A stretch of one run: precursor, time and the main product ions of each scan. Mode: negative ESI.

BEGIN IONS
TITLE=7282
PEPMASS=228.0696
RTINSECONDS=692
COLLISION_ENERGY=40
56.9871 11
85.8777 10
92.0494 21
108.0202 13
141.0005 32
156.0115 82
158.0086 10
178.1779 11
186.0392 12
228.0686 100
END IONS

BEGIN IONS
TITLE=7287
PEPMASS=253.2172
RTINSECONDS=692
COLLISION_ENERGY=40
213.0234 1
253.2170 100
END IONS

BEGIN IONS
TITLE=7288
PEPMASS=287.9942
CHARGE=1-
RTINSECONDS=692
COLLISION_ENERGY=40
59.0125 100
61.9871 5
148.0977 4
158.9372 7
227.9738 5
282.9370 4
END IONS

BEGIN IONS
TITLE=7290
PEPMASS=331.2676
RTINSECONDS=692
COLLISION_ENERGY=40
64.9812 12
97.9471 8
117.1439 9
121.0983 10
124.8344 8
206.0396 8
301.8042 10
313.2578 18
331.2671 100
END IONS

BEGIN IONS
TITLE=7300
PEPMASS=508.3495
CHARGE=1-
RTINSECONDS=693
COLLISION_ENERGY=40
61.9871 100
82.1032 15
93.0695 19
118.0037 18
301.7753 48
417.3760 19
END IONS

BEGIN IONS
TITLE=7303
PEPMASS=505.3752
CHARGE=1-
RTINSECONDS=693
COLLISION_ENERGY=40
52.9940 3
59.0125 100
64.0153 4
301.7729 4
301.8051 6
346.7576 4
445.3521 8
END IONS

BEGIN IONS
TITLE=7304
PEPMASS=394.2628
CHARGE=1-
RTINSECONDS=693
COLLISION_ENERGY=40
59.0128 26
61.9870 100
138.9709 12
183.0108 12
234.9106 14
301.7958 22
312.1721 20
END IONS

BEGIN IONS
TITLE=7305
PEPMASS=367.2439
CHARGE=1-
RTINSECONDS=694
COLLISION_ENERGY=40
108.9423 100
152.1707 78
310.8883 83
339.9032 80
END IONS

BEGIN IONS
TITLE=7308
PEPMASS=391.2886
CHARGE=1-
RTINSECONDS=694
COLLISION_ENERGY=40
59.0125 100
301.7971 2
331.2710 2
END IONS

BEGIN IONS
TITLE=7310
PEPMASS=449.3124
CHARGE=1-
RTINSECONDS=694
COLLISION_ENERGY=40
52.6235 35
58.3743 30
64.2120 29
71.2873 35
270.3660 31
301.7826 100
433.2254 38
END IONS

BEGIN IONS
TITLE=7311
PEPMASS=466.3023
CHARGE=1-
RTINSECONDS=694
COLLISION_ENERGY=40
61.9870 100
103.0760 37
111.0944 41
170.1180 41
301.7979 59
449.9121 40
END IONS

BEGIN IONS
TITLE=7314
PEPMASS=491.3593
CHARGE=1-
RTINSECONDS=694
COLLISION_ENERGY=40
61.9871 100
90.0096 60
282.2029 64
301.8022 82
END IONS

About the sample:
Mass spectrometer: Thermo Q Exactive HF hybrid Orbitrap
Run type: blank
Title: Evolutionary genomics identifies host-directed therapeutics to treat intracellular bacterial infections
